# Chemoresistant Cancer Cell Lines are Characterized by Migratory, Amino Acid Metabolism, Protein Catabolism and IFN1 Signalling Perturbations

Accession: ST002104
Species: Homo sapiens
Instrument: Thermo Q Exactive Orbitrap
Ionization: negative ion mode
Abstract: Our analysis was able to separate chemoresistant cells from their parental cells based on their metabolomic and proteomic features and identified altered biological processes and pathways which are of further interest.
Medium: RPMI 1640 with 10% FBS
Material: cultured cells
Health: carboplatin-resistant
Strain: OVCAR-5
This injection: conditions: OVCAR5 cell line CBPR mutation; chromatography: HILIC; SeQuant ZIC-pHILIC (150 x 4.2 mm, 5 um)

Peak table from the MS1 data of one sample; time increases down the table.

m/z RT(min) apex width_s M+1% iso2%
171.1387 6.79 2.9e5 49 - -
378.7278 6.79 2.9e5 42 - -
488.6431 6.80 1.4e6 47 - -
490.6387 6.80 6.9e5 50 - -
585.5218 6.80 3.4e5 37 - -
648.4956 6.80 2.2e5 31 - -
395.7145 6.82 1.3e6 59 16 -
486.6448 6.82 1.2e6 53 - -
297.8162 6.82 1.1e6 50 - -
401.7063 6.82 1.1e6 54 - -
383.7368 6.82 3.7e5 65 - -
493.6744 6.82 3.3e5 20 - -
461.6658 6.82 2.9e5 40 - -
554.5946 6.82 2.8e5 38 - -
287.7970 6.83 1.1e6 129 - -
406.7400 6.83 3.9e5 30 - -
543.5961 6.83 2.7e5 56 - -
472.6664 6.83 2.6e5 35 - -
664.5097 6.83 2.6e5 18 - -
717.4827 6.83 2.5e5 24 - -
199.1700 6.85 1.0e6 59 19 -
299.7959 6.85 5.0e5 46 - -
143.1074 6.85 4.6e5 34 - -
221.8616 6.85 3.5e5 32 - -
310.7942 6.85 3.3e5 22 - -
552.5964 6.85 3.1e5 12 - -
481.6579 6.85 2.3e5 18 - -
227.2012 6.86 2.4e6 60 - -
283.8006 6.86 1.9e6 136 - -
372.7332 6.86 7.8e5 44 - -
385.2335 6.86 6.3e5 13 - -
463.6633 6.86 5.8e5 41 - -
154.0870 6.86 5.3e5 17 - -
390.7257 6.86 5.2e5 25 - -
473.3101 6.86 3.0e5 22 - -
293.1755 6.89 1.3e6 59 - -
549.2705 6.89 5.8e5 16 37 49
171.1024 6.89 5.5e5 21 - -
587.2000 6.89 4.9e5 25 - -
302.7955 6.89 2.6e5 23 - -
171.0118 6.89 2.5e5 10 - -
132.9292 6.89 2.3e5 19 - -
577.5747 6.91 6.9e5 39 - -
575.5778 6.91 6.7e5 26 - -
448.3062 6.91 5.7e5 10 32 -
484.6479 6.91 5.6e5 48 - -
313.8114 6.91 5.0e5 41 - -
303.7919 6.91 3.7e5 19 - -
241.2168 6.91 3.5e5 31 - -
181.9914 6.91 3.1e5 6 - -
91.0219 6.91 2.7e5 15 - -
477.6797 6.91 2.6e5 34 - -
403.7044 6.91 2.5e5 46 - -
115.0762 6.92 1.7e6 8 9 -
294.7977 6.92 9.2e5 43 - -
376.7293 6.92 9.0e5 51 - -
567.5563 6.92 8.3e5 79 - -
315.8091 6.92 6.0e5 53 - -
388.7484 6.92 5.6e5 44 - -
281.0592 6.92 5.6e5 7 58 -
407.6562 6.92 5.4e5 59 - -
496.5891 6.92 5.1e5 33 - -
392.7241 6.92 4.8e5 33 - -
241.0714 6.92 4.7e5 10 - -
239.1397 6.92 3.1e5 30 - -
308.7948 6.92 2.8e5 19 - -
276.7730 6.92 2.7e5 67 - -
228.8289 6.92 2.4e5 14 - -
757.4350 6.92 2.3e5 22 - -
193.0503 6.92 2.2e5 7 - -
492.5935 6.94 1.6e6 35 - -
399.6661 6.94 1.5e6 39 - -
527.3433 6.94 7.0e5 15 36 -
581.5260 6.94 6.4e5 39 - -
404.7421 6.94 5.9e5 28 - -
488.5983 6.94 5.3e5 17 - -
174.0591 6.94 5.1e5 6 - -
219.8631 6.94 4.9e5 20 - -
391.2846 6.94 4.9e5 14 39 -
753.5114 6.94 4.9e5 9 47 -
585.2028 6.94 4.7e5 24 - -
579.5277 6.94 4.6e5 18 - -
130.9309 6.94 4.3e5 40 - -
495.6728 6.94 3.5e5 23 - -
745.4208 6.94 3.0e5 24 - -
775.4388 6.94 3.0e5 13 - -
235.1698 6.94 2.5e5 42 - -
171.0660 6.95 2.1e6 6 12 -
405.6586 6.95 1.9e6 57 - -
242.1865 6.95 1.5e6 7 - -
149.0604 6.95 7.1e5 9 - -
110.0245 6.95 6.2e5 7 - -
650.4943 6.95 6.0e5 45 - -
287.1607 6.95 3.9e5 6 - -
672.4565 6.95 2.7e5 20 - -
289.7954 6.95 2.6e5 17 - -
597.3049 6.95 2.3e5 10 - -
279.0804 6.97 2.3e6 6 18 -
288.1560 6.97 1.3e6 7 - -
127.0398 6.97 1.1e6 6 - -
